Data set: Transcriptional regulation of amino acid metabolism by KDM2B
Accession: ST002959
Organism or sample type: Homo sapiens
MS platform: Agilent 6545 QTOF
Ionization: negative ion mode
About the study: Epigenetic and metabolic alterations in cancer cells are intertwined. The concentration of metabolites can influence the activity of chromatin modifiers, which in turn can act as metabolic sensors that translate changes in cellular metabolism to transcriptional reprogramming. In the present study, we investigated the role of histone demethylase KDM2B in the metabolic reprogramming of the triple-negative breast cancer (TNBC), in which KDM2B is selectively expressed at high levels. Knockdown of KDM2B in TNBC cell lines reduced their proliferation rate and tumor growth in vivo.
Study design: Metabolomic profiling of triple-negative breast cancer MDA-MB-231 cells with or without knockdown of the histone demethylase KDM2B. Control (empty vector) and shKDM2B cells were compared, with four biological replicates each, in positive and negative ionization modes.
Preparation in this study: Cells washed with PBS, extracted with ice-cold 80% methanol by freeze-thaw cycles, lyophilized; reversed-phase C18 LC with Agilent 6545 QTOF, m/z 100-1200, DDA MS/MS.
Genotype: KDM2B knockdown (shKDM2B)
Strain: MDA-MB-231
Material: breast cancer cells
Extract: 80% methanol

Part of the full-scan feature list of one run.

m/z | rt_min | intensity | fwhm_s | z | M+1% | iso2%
233.0428 | 6.07 | 3.9e4 | 8 | - | - | -
318.1093 | 6.10 | 1.1e5 | 4 | - | - | -
320.1288 | 6.12 | 6.4e4 | 4 | - | - | -
169.9907 | 6.13 | 1.2e5 | 4 | - | - | -
126.0005 | 6.13 | 8.8e4 | 4 | - | - | -
352.1610 | 6.14 | 3.8e4 | 4 | 1 | 20 | -
327.1347 | 6.17 | 9.7e4 | 4 | 1 | 18 | -
249.0206 | 6.17 | 5.6e4 | 21 | - | - | -
364.0646 | 6.17 | 3.7e4 | 6 | - | - | -
252.0874 | 6.19 | 2.4e5 | 4 | 1 | 12 | -
273.0168 | 6.19 | 5.0e4 | 46 | - | - | -
221.8511 | 6.19 | 4.3e4 | 8 | - | - | -
356.1832 | 6.20 | 1.8e5 | 4 | 1 | 15 | -
261.0419 | 6.22 | 3.1e5 | 37 | - | - | -
187.0135 | 6.22 | 1.1e5 | 5 | - | - | -
197.0422 | 6.22 | 2.9e5 | 6 | 1 | 7 | -
145.0494 | 6.22 | 1.6e5 | 4 | - | - | -
235.0796 | 6.22 | 1.3e5 | 4 | - | - | -
274.9862 | 6.22 | 5.0e4 | 4 | - | - | -
85.0643 | 6.22 | 4.0e4 | 5 | - | - | -
281.1002 | 6.23 | 3.8e4 | 4 | - | - | -
411.1267 | 6.24 | 1.5e5 | 4 | 1 | 15 | -
293.1146 | 6.26 | 2.1e5 | 5 | 1 | 18 | -
905.4756 | 6.28 | 1.5e5 | 4 | 1 | 51 | 14
201.0761 | 6.28 | 1.0e5 | 65 | - | - | -
382.5511 | 6.32 | 2.8e5 | 32 | - | - | -
535.0842 | 6.32 | 3.9e4 | 32 | - | - | -
190.0179 | 6.32 | 7.6e4 | 188 | - | - | -
232.0466 | 6.32 | 5.4e4 | 47 | - | - | -
334.1440 | 6.32 | 4.9e4 | 4 | 1 | 15 | -
462.1143 | 6.33 | 1.1e5 | 4 | 1 | 21 | -
92.9942 | 6.33 | 4.1e4 | 8 | - | - | -
443.1704 | 6.34 | 7.3e4 | 4 | 1 | 21 | 33
233.0429 | 6.34 | 4.7e4 | 12 | - | - | -
221.9462 | 6.35 | 3.7e4 | 237 | - | - | -
255.0262 | 6.36 | 4.4e4 | 12 | - | - | -
323.0702 | 6.36 | 4.4e4 | 4 | 1 | 18 | -
518.2235 | 6.36 | 4.3e4 | 4 | 2 | 50 | -
287.1251 | 6.37 | 6.1e4 | 4 | - | - | -
452.0962 | 6.39 | 8.9e4 | 4 | 1 | 24 | 9
101.0038 | 6.41 | 1.7e5 | 21 | - | - | -
299.1172 | 6.41 | 7.4e4 | 4 | 1 | 16 | -
234.0255 | 6.44 | 9.9e4 | 283 | - | - | -
383.0521 | 6.44 | 8.5e4 | 27 | 2 | 24 | -
699.3196 | 6.49 | 2.2e5 | 4 | 2 | 75 | -
339.1024 | 6.49 | 1.2e5 | 4 | 1 | 18 | -
390.1667 | 6.52 | 3.3e5 | 4 | 1 | 20 | 3
500.3093 | 6.52 | 1.1e5 | 4 | 1 | 26 | -
302.1516 | 6.53 | 2.3e5 | 4 | - | - | -
295.1121 | 6.55 | 1.1e5 | 4 | 1 | 14 | -
295.0064 | 6.56 | 5.0e4 | 5 | 1 | 18 | 23
599.3522 | 6.57 | 1.2e5 | 4 | 1 | 31 | 5
630.7865 | 6.59 | 1.1e5 | 3 | 2 | 63 | -
243.0873 | 6.60 | 6.5e4 | 28 | - | - | -
356.0922 | 6.62 | 1.3e5 | 4 | 1 | 13 | -
784.1510 | 6.63 | 2.8e5 | 14 | 1 | 35 | -
164.9264 | 6.64 | 1.1e5 | 49 | - | - | -
146.9373 | 6.64 | 1.1e5 | 157 | - | - | -
358.1984 | 6.64 | 5.7e4 | 4 | - | - | -
166.9232 | 6.64 | 4.1e4 | 303 | - | - | -
180.8987 | 6.66 | 4.1e4 | 99 | - | - | -
364.1883 | 6.67 | 1.2e5 | 4 | 1 | 19 | -
428.2512 | 6.67 | 5.5e4 | 4 | 1 | 19 | -
254.0671 | 6.67 | 4.2e4 | 33 | - | - | -
684.3755 | 6.68 | 5.5e4 | 3 | 2 | 77 | -
706.2184 | 6.69 | 2.5e5 | 4 | 1 | 32 | 11
228.0429 | 6.69 | 1.0e5 | 4 | - | - | -
331.1402 | 6.69 | 5.6e4 | 47 | - | - | -
661.3715 | 6.69 | 5.0e4 | 4 | 2 | 65 | -
812.3234 | 6.71 | 3.1e5 | 5 | 1 | 39 | 10
131.0702 | 6.72 | 8.1e4 | 2 | - | - | -
316.1873 | 6.72 | 6.7e4 | 4 | - | - | -
231.0869 | 6.72 | 3.9e4 | 8 | - | - | -
389.1872 | 6.72 | 3.7e4 | 4 | 1 | 18 | -
279.1480 | 6.74 | 6.4e4 | 4 | 1 | 13 | 34
680.3164 | 6.75 | 1.3e5 | 4 | 2 | 61 | -
396.1871 | 6.75 | 4.7e4 | 4 | 1 | 17 | -
235.0223 | 6.75 | 7.8e4 | 180 | - | - | -
402.1340 | 6.78 | 5.7e4 | 4 | 1 | 18 | -
131.0336 | 6.79 | 6.5e4 | 7 | - | - | -
363.1123 | 6.80 | 1.3e5 | 4 | 1 | 18 | 36
231.0871 | 6.80 | 4.0e4 | 3 | - | - | -
334.1773 | 6.81 | 9.4e4 | 4 | 1 | 22 | -
131.0123 | 6.81 | 6.5e4 | 10 | - | - | -
395.1232 | 6.81 | 4.9e4 | 4 | 1 | 21 | -
101.0230 | 6.82 | 1.3e5 | 259 | - | - | -
243.0874 | 6.84 | 6.4e4 | 16 | 1 | 16 | -
154.0134 | 6.85 | 5.9e4 | 5 | - | - | -
200.0383 | 6.85 | 5.5e4 | 4 | - | - | -
231.0500 | 6.86 | 3.9e4 | 4 | - | - | -
270.0254 | 6.92 | 1.1e5 | 6 | - | - | -
98.9476 | 6.92 | 4.7e4 | 111 | - | - | -
176.9352 | 6.92 | 1.3e5 | 4 | - | - | -
230.9968 | 6.93 | 6.3e4 | 4 | - | - | -
487.1959 | 6.96 | 1.0e5 | 4 | 1 | 20 | -
472.2418 | 6.96 | 5.4e4 | 4 | 1 | 17 | -
241.1188 | 6.97 | 2.3e5 | 4 | 1 | 11 | -
177.0200 | 6.97 | 1.3e5 | 3 | - | - | -
215.0922 | 6.98 | 3.2e5 | 42 | - | - | -
229.1078 | 6.99 | 1.2e5 | 36 | 1 | 13 | -
245.1029 | 6.99 | 4.0e4 | 77 | - | - | -
158.0107 | 7.00 | 4.4e4 | 71 | - | - | -
131.0123 | 7.02 | 7.0e4 | 3 | - | - | -
257.1027 | 7.02 | 6.1e4 | 113 | - | - | -
231.0500 | 7.02 | 4.3e4 | 3 | - | - | -
300.1933 | 7.04 | 3.3e5 | 4 | 1 | 16 | -
185.0269 | 7.04 | 2.5e5 | 11 | 1 | 9 | -
505.1983 | 7.04 | 1.4e5 | 4 | 1 | 23 | -
385.2463 | 7.04 | 6.5e4 | 4 | 1 | 18 | -
336.1693 | 7.04 | 3.8e4 | 4 | 1 | 13 | 29
158.0810 | 7.05 | 1.6e5 | 4 | - | - | -
362.1762 | 7.07 | 2.7e5 | 4 | 1 | 19 | 4
599.3521 | 7.07 | 1.1e5 | 5 | 1 | 30 | 7
344.1830 | 7.07 | 4.3e4 | 4 | - | - | -
145.0496 | 7.08 | 1.0e5 | 27 | - | - | -
176.9351 | 7.09 | 1.2e5 | 66 | - | - | -
131.0336 | 7.09 | 6.2e4 | 5 | - | - | -
764.8399 | 7.13 | 3.4e5 | 4 | 2 | 79 | -
279.1480 | 7.14 | 1.9e5 | 4 | 1 | 12 | 32
295.1121 | 7.14 | 7.7e4 | 4 | 1 | 16 | -
311.1593 | 7.14 | 5.4e4 | 4 | - | - | -
821.3859 | 7.14 | 3.7e4 | 4 | 2 | 83 | -
455.2521 | 7.17 | 2.9e5 | 5 | 1 | 24 | -
131.0123 | 7.18 | 6.7e4 | 8 | - | - | -
239.0749 | 7.18 | 4.7e4 | 21 | 1 | 13 | -
719.3443 | 7.19 | 7.7e4 | 4 | 2 | 76 | -
120.0441 | 7.19 | 5.0e4 | 24 | - | - | -
563.2834 | 7.19 | 4.9e4 | 4 | 1 | 29 | -
599.3522 | 7.19 | 4.5e4 | 4 | 1 | 25 | -
463.2210 | 7.20 | 4.9e4 | 5 | 1 | 26 | -
348.0689 | 7.23 | 5.5e4 | 6 | - | - | -
659.2554 | 7.23 | 3.9e4 | 5 | 1 | 39 | -
585.2198 | 7.24 | 1.8e5 | 4 | 1 | 31 | 6
252.0879 | 7.26 | 2.6e5 | 4 | 1 | 13 | -
243.0874 | 7.26 | 4.3e4 | 48 | - | - | -
238.0717 | 7.27 | 3.7e5 | 24 | - | - | -
399.2720 | 7.27 | 9.6e4 | 4 | 1 | 23 | -
883.3596 | 7.27 | 7.2e4 | 4 | 1 | 51 | 12
321.1089 | 7.27 | 4.4e4 | 3 | 1 | 20 | -
626.3994 | 7.27 | 9.8e4 | 4 | 1 | 35 | 5
339.1022 | 7.27 | 5.5e4 | 4 | 1 | 19 | -
239.0923 | 7.30 | 4.8e4 | 3 | - | - | -
277.1559 | 7.31 | 1.1e5 | 4 | 1 | 17 | -
332.1656 | 7.31 | 7.5e4 | 4 | - | - | -
92.9942 | 7.31 | 5.4e4 | 46 | - | - | -
300.1934 | 7.31 | 5.1e4 | 4 | - | - | -
716.3117 | 7.32 | 4.5e4 | 5 | 1 | 37 | -
686.4099 | 7.32 | 3.9e4 | 5 | 1 | 40 | -
158.0810 | 7.33 | 2.0e5 | 5 | - | - | -
131.0702 | 7.33 | 1.8e5 | 7 | - | - | -
323.0703 | 7.33 | 1.4e5 | 5 | 1 | 17 | -
135.0440 | 7.33 | 5.0e4 | 5 | - | - | -
344.1830 | 7.33 | 3.7e4 | 5 | - | - | -
317.1240 | 7.35 | 8.6e4 | 25 | 1 | 16 | -
271.1186 | 7.35 | 4.2e4 | 67 | - | - | -
239.0591 | 7.37 | 2.9e5 | 5 | 1 | 8 | -
305.0492 | 7.37 | 2.2e5 | 80 | - | - | -
605.2617 | 7.37 | 4.6e4 | 4 | 1 | 32 | -
170.8321 | 7.38 | 6.2e4 | 158 | - | - | -
316.1874 | 7.40 | 1.3e5 | 4 | - | - | -
160.8408 | 7.41 | 1.6e5 | 156 | 1 | 4 | 90
273.0168 | 7.41 | 1.2e5 | 50 | - | - | -
287.1136 | 7.43 | 7.2e4 | 40 | - | - | -
164.9264 | 7.45 | 1.0e5 | 66 | - | - | -
292.0492 | 7.46 | 4.8e4 | 108 | - | - | -
239.0923 | 7.46 | 4.6e4 | 18 | - | - | -
581.7372 | 7.46 | 2.0e5 | 3 | 2 | 54 | -
226.9943 | 7.46 | 1.2e5 | 203 | - | - | -
375.1655 | 7.46 | 8.4e4 | 12 | 1 | 21 | -
717.8735 | 7.47 | 1.3e5 | 4 | 2 | 83 | -
358.1984 | 7.47 | 8.8e4 | 5 | - | - | -
131.0702 | 7.50 | 2.0e5 | 5 | - | - | -
546.2200 | 7.50 | 1.2e5 | 5 | 2 | 53 | -
144.9908 | 7.50 | 8.4e4 | 5 | - | - | -
421.1375 | 7.51 | 1.1e5 | 4 | 1 | 21 | 4
339.1022 | 7.52 | 8.1e4 | 4 | 1 | 19 | -
172.0971 | 7.52 | 5.9e4 | 4 | - | - | -
277.1559 | 7.54 | 3.7e5 | 4 | 1 | 15 | 2
435.2244 | 7.54 | 1.9e5 | 4 | 1 | 25 | 4
225.0072 | 7.54 | 4.5e4 | 13 | - | - | -
254.0217 | 7.55 | 1.4e5 | 4 | - | - | -
259.0215 | 7.57 | 2.6e5 | 2 | - | - | -
590.7682 | 7.57 | 9.7e4 | 4 | 2 | 61 | -
273.0982 | 7.58 | 2.0e5 | 24 | 1 | 14 | -
187.0601 | 7.58 | 5.5e4 | 8 | - | - | -
170.9863 | 7.59 | 3.9e4 | 45 | - | - | -
334.1773 | 7.61 | 1.7e5 | 4 | 1 | 17 | -
451.2204 | 7.61 | 4.6e4 | 4 | 1 | 24 | -
780.8513 | 7.63 | 1.8e5 | 4 | 2 | 79 | -
159.0070 | 7.63 | 9.7e4 | 10 | - | - | -
249.0206 | 7.63 | 8.9e4 | 91 | - | - | -
144.9907 | 7.63 | 7.9e4 | 6 | - | - | -
644.3529 | 7.63 | 6.1e4 | 4 | 1 | 33 | -
351.1022 | 7.67 | 2.1e5 | 4 | 1 | 15 | -
481.2132 | 7.67 | 1.6e5 | 4 | 1 | 27 | 2
588.2900 | 7.67 | 9.3e4 | 4 | 1 | 29 | 70
131.0123 | 7.67 | 8.2e4 | 8 | - | - | -
236.0381 | 7.67 | 6.7e4 | 5 | - | - | -
289.0115 | 7.67 | 3.7e4 | 23 | - | - | -
159.0651 | 7.70 | 2.5e5 | 6 | 1 | 8 | -
291.0073 | 7.70 | 1.1e5 | 30 | - | - | -
171.0653 | 7.70 | 6.9e4 | 9 | - | - | -
192.0657 | 7.71 | 1.4e5 | 4 | - | - | -
127.0751 | 7.71 | 6.6e4 | 7 | - | - | -
231.0870 | 7.72 | 7.3e4 | 6 | - | - | -
664.3466 | 7.72 | 4.3e4 | 4 | 1 | 45 | -
586.2517 | 7.73 | 6.6e4 | 5 | 2 | 53 | -
373.2089 | 7.75 | 2.1e5 | 4 | 1 | 20 | -
339.1020 | 7.75 | 1.6e5 | 5 | 1 | 21 | -
364.1883 | 7.75 | 7.7e4 | 4 | 1 | 16 | -
950.5404 | 7.76 | 3.2e5 | 4 | 2 | 95 | -
927.5338 | 7.76 | 1.4e5 | 4 | 2 | 96 | -
973.5419 | 7.76 | 1.2e5 | 4 | 2 | 118 | -
945.5222 | 7.76 | 7.8e4 | 4 | 2 | 93 | -
558.2165 | 7.76 | 4.8e4 | 3 | - | - | -
522.2388 | 7.77 | 3.6e5 | 4 | 1 | 31 | 4
203.0340 | 7.77 | 1.4e5 | 188 | - | - | -
202.0376 | 7.77 | 1.1e5 | 190 | - | - | -
417.0441 | 7.77 | 9.8e4 | 5 | 1 | 20 | -
431.0704 | 7.77 | 7.1e4 | 6 | 1 | 28 | -
598.3583 | 7.77 | 6.2e4 | 4 | 1 | 26 | -
1094.5845 | 7.77 | 4.7e4 | 4 | 2 | 204 | -
379.0973 | 7.78 | 9.6e4 | 4 | 1 | 18 | -
401.0787 | 7.78 | 9.5e4 | 5 | 1 | 27 | -
874.8840 | 7.78 | 9.0e4 | 5 | 2 | 128 | -
396.0872 | 7.78 | 8.8e4 | 4 | - | - | -
391.0508 | 7.78 | 7.8e4 | 5 | 1 | 20 | 34
689.1728 | 7.78 | 5.5e4 | 3 | 1 | 30 | -
433.0165 | 7.78 | 5.2e4 | 5 | 1 | 22 | 23
331.0226 | 7.78 | 4.9e4 | 76 | - | - | -
439.1161 | 7.78 | 4.7e4 | 4 | 1 | 37 | -
285.0007 | 7.79 | 7.4e4 | 153 | - | - | -
126.9999 | 7.79 | 4.0e4 | 50 | - | - | -
236.9986 | 7.79 | 3.8e4 | 100 | - | - | -
739.3515 | 7.81 | 2.1e5 | 3 | 1 | 43 | 14
172.0970 | 7.81 | 1.0e5 | 5 | - | - | -
275.0577 | 7.81 | 8.7e4 | 56 | - | - | -
454.2679 | 7.81 | 5.4e4 | 4 | 1 | 26 | -
206.0325 | 7.81 | 4.0e4 | 146 | - | - | -
451.2569 | 7.81 | 6.2e4 | 4 | 1 | 30 | -
815.3788 | 7.81 | 5.1e4 | 4 | 2 | 107 | -
426.1895 | 7.81 | 3.9e4 | 3 | - | - | -
441.2279 | 7.82 | 3.4e5 | 4 | 1 | 23 | 29
207.0116 | 7.82 | 1.6e5 | 6 | - | - | -
248.0413 | 7.82 | 1.0e5 | 101 | - | - | -
182.9875 | 7.82 | 6.3e4 | 212 | - | - | -
277.0497 | 7.83 | 9.0e4 | 26 | - | - | -
473.2385 | 7.83 | 6.2e4 | 4 | 1 | 25 | -
301.1292 | 7.83 | 4.3e4 | 98 | - | - | -
209.0034 | 7.83 | 9.1e4 | 164 | - | - | -
188.0217 | 7.83 | 5.2e4 | 178 | - | - | -
371.2301 | 7.84 | 7.5e4 | 4 | 1 | 17 | -
275.1040 | 7.86 | 2.6e5 | 4 | - | - | -
329.1601 | 7.86 | 5.5e4 | 7 | 1 | 22 | -
165.0545 | 7.87 | 1.3e5 | 4 | - | - | -
328.2246 | 7.87 | 4.3e4 | 4 | - | - | -
195.8100 | 7.88 | 3.8e4 | 31 | - | - | -
197.8070 | 7.89 | 4.5e4 | 32 | - | - | -
313.1329 | 7.90 | 2.2e5 | 4 | 1 | 16 | 28
345.1434 | 7.90 | 8.0e4 | 4 | - | - | -
962.9085 | 7.91 | 9.5e4 | 4 | 2 | 101 | -
162.9815 | 7.91 | 3.7e4 | 5 | - | - | -
696.8508 | 7.92 | 5.5e4 | 4 | 2 | 87 | -
207.0291 | 7.92 | 4.6e4 | 33 | - | - | -
168.8352 | 7.92 | 4.3e4 | 95 | - | - | -
163.0411 | 7.92 | 3.9e4 | 17 | - | - | -
801.3783 | 7.94 | 3.9e4 | 4 | 2 | 80 | -
229.1078 | 7.95 | 9.3e4 | 21 | - | - | -
766.4106 | 7.96 | 4.6e4 | 4 | 2 | 91 | -
911.4872 | 7.97 | 6.0e4 | 4 | 1 | 49 | 16
983.3611 | 7.97 | 5.0e4 | 3 | 1 | 47 | 23
186.1125 | 8.01 | 2.0e5 | 6 | - | - | -
170.0270 | 8.01 | 4.1e4 | 4 | - | - | -
295.0760 | 8.02 | 1.6e5 | 4 | 1 | 12 | -
428.1421 | 8.02 | 9.1e4 | 4 | 1 | 21 | 39
513.2826 | 8.02 | 4.5e4 | 4 | 1 | 28 | -
333.1195 | 8.02 | 7.8e4 | 5 | - | - | -
248.0245 | 8.04 | 9.3e4 | 11 | - | - | -
380.1654 | 8.05 | 4.8e4 | 4 | 1 | 18 | -
366.1489 | 8.06 | 1.3e5 | 4 | 1 | 25 | -
686.2817 | 8.07 | 2.9e5 | 4 | 1 | 33 | 9
846.8720 | 8.07 | 1.9e5 | 4 | 2 | 52 | -
846.3745 | 8.09 | 2.2e5 | 4 | 1 | 45 | 5
691.7109 | 8.10 | 6.7e4 | 3 | 2 | 57 | -
577.3006 | 8.11 | 5.0e4 | 4 | 1 | 29 | -
878.4492 | 8.11 | 3.7e4 | 3 | 2 | 83 | -
179.0341 | 8.13 | 5.3e4 | 38 | - | - | -
206.0816 | 8.14 | 6.1e4 | 5 | - | - | -
597.3319 | 8.14 | 6.0e4 | 5 | 2 | 62 | -
247.1183 | 8.16 | 1.5e5 | 10 | - | - | -
331.0449 | 8.16 | 4.0e4 | 6 | - | - | -
340.2246 | 8.18 | 1.1e5 | 4 | 1 | 18 | -
170.8321 | 8.18 | 6.3e4 | 244 | - | - | -
473.2263 | 8.19 | 1.8e5 | 4 | 1 | 23 | 4
479.1971 | 8.19 | 1.5e5 | 5 | 1 | 24 | -
527.2153 | 8.21 | 2.2e5 | 5 | 1 | 33 | 7
805.8350 | 8.21 | 5.6e4 | 4 | 2 | 82 | -
449.2407 | 8.22 | 3.1e5 | 4 | 1 | 24 | 4
210.9990 | 8.22 | 6.8e4 | 161 | - | - | -
223.0191 | 8.24 | 1.1e5 | 64 | - | - | -
257.0053 | 8.24 | 5.1e4 | 28 | - | - | -
346.1812 | 8.25 | 1.4e5 | 4 | 1 | 18 | 5
248.0411 | 8.25 | 8.8e4 | 5 | - | - | -
521.2102 | 8.25 | 6.1e4 | 4 | 1 | 23 | -
199.0970 | 8.28 | 1.2e5 | 27 | 1 | 11 | -
311.1400 | 8.29 | 2.8e5 | 4 | 1 | 18 | -
362.2089 | 8.29 | 1.2e5 | 5 | 1 | 25 | -
164.0344 | 8.29 | 8.3e4 | 5 | - | - | -
1115.5857 | 8.29 | 4.0e4 | 4 | 2 | 127 | -
196.0245 | 8.30 | 5.7e4 | 5 | - | - | -
316.1664 | 8.30 | 4.9e4 | 4 | - | - | -
809.3990 | 8.30 | 4.3e4 | 4 | 2 | 92 | -
698.3804 | 8.30 | 3.9e4 | 4 | 2 | 77 | -
323.0703 | 8.32 | 1.3e5 | 30 | 1 | 17 | -
569.2808 | 8.34 | 8.7e4 | 4 | 2 | 58 | -
144.0444 | 8.34 | 7.6e4 | 5 | - | - | -
814.9212 | 8.34 | 3.9e4 | 4 | 2 | 69 | -
223.0240 | 8.35 | 2.8e5 | 4 | 1 | 11 | -
165.0180 | 8.35 | 1.5e5 | 4 | - | - | -
133.0108 | 8.36 | 4.1e4 | 3 | - | - | -
203.0204 | 8.37 | 1.3e5 | 10 | - | - | -
1022.3384 | 8.38 | 3.7e4 | 4 | 1 | 37 | -
144.9907 | 8.39 | 9.8e4 | 127 | - | - | -
1007.0785 | 8.40 | 1.0e5 | 4 | 2 | 89 | -
133.0301 | 8.41 | 3.8e4 | 14 | - | - | -
871.3008 | 8.42 | 6.2e4 | 6 | 2 | 66 | -
780.8867 | 8.43 | 4.8e4 | 5 | 2 | 74 | -
321.0568 | 8.43 | 4.1e4 | 43 | - | - | -
1013.8955 | 8.43 | 3.7e4 | 6 | - | - | -
371.0590 | 8.45 | 2.3e5 | 6 | 1 | 21 | -
273.1346 | 8.45 | 9.3e4 | 27 | - | - | -
236.9987 | 8.45 | 3.9e4 | 9 | - | - | -
257.1026 | 8.46 | 1.4e5 | 12 | 1 | 13 | -
1096.0375 | 8.49 | 3.9e4 | 4 | 2 | 93 | -
115.9193 | 8.50 | 3.7e4 | 476 | - | - | -
458.1059 | 8.52 | 1.6e5 | 4 | 1 | 24 | 12
393.1919 | 8.54 | 7.3e4 | 4 | 1 | 17 | 34
573.1166 | 8.61 | 1.7e5 | 4 | 1 | 27 | 13
527.2525 | 8.61 | 4.0e4 | 5 | 1 | 33 | -
157.0860 | 8.62 | 4.7e4 | 6 | - | - | -
359.1714 | 8.62 | 4.3e4 | 12 | 1 | 22 | -
202.0376 | 8.63 | 8.5e4 | 117 | - | - | -
271.1185 | 8.63 | 4.8e4 | 116 | - | - | -
333.0182 | 8.64 | 5.7e4 | 41 | - | - | -
257.0051 | 8.64 | 5.2e4 | 7 | - | - | -
792.8770 | 8.65 | 1.8e5 | 4 | 2 | 76 | -
348.1927 | 8.66 | 3.6e5 | 4 | 1 | 19 | 2
244.9850 | 8.66 | 1.6e5 | 127 | - | - | -
143.0701 | 8.66 | 6.2e4 | 28 | - | - | -
358.1985 | 8.66 | 4.4e4 | 5 | - | - | -
127.0752 | 8.67 | 2.8e5 | 4 | - | - | -
364.1884 | 8.67 | 4.5e4 | 4 | 1 | 21 | -
321.0177 | 8.67 | 4.1e4 | 3 | 1 | 15 | -
347.1347 | 8.68 | 1.5e5 | 4 | - | - | -
201.0220 | 8.69 | 1.1e5 | 6 | - | - | -
342.2395 | 8.70 | 1.3e5 | 4 | 1 | 17 | -
185.0812 | 8.71 | 4.2e4 | 8 | - | - | -
407.2070 | 8.72 | 1.0e5 | 4 | 1 | 18 | 31
314.2091 | 8.72 | 4.7e4 | 4 | - | - | -
355.0653 | 8.72 | 3.7e4 | 4 | - | - | -
379.0868 | 8.73 | 3.8e5 | 5 | 2 | 38 | -
403.5554 | 8.74 | 6.4e4 | 63 | 1 | 15 | -
289.0115 | 8.74 | 6.3e4 | 49 | - | - | -
380.0835 | 8.74 | 5.0e4 | 5 | 2 | 37 | -
157.0496 | 8.74 | 4.3e4 | 65 | - | - | -
478.2308 | 8.74 | 4.2e4 | 4 | - | - | -
274.0609 | 8.74 | 3.7e4 | 72 | - | - | -
267.0513 | 8.75 | 2.1e5 | 4 | 1 | 15 | -
497.2400 | 8.76 | 8.1e4 | 4 | 1 | 29 | -
330.2034 | 8.77 | 1.4e5 | 4 | - | - | -
192.9885 | 8.77 | 1.1e5 | 144 | - | - | -
257.1027 | 8.77 | 1.3e5 | 14 | 1 | 16 | -
321.0569 | 8.77 | 4.8e4 | 11 | - | - | -
197.0813 | 8.77 | 4.6e4 | 9 | - | - | -
168.0292 | 8.77 | 4.2e4 | 5 | - | - | -
986.9635 | 8.79 | 1.3e5 | 3 | 2 | 105 | -
180.9880 | 8.79 | 1.3e5 | 131 | - | - | -
479.1613 | 8.79 | 8.8e4 | 4 | 1 | 25 | -
347.1347 | 8.80 | 2.2e5 | 4 | 1 | 19 | 3
372.2141 | 8.83 | 5.5e4 | 4 | - | - | -
224.9180 | 8.85 | 1.7e5 | 40 | 1 | 7 | 70
267.0105 | 8.85 | 4.6e4 | 65 | 1 | 14 | -
270.1169 | 8.86 | 6.7e4 | 4 | - | - | -
731.2900 | 8.86 | 3.8e4 | 5 | 2 | 88 | -
566.3104 | 8.88 | 1.3e5 | 4 | 1 | 32 | 6
303.0563 | 8.89 | 3.8e4 | 7 | - | - | -
905.4805 | 8.90 | 3.9e4 | 5 | 2 | 96 | -
724.8984 | 8.91 | 9.6e4 | 5 | 2 | 98 | -
166.0136 | 8.91 | 4.4e4 | 6 | - | - | -
281.0453 | 8.91 | 3.9e4 | 4 | - | - | -
447.2620 | 8.93 | 4.9e4 | 4 | 1 | 28 | -
759.1819 | 8.93 | 3.7e4 | 5 | 1 | 35 | 19
374.2116 | 8.94 | 2.4e5 | 5 | 1 | 20 | 5
458.1057 | 8.96 | 2.0e5 | 5 | 1 | 24 | 9
164.9264 | 8.96 | 9.6e4 | 268 | - | - | -
229.1078 | 8.97 | 1.3e5 | 8 | - | - | -
173.0445 | 8.97 | 7.9e4 | 6 | - | - | -
237.0351 | 8.97 | 6.3e4 | 74 | - | - | -
303.0565 | 8.97 | 4.3e4 | 4 | - | - | -
185.0812 | 8.97 | 3.8e4 | 35 | - | - | -
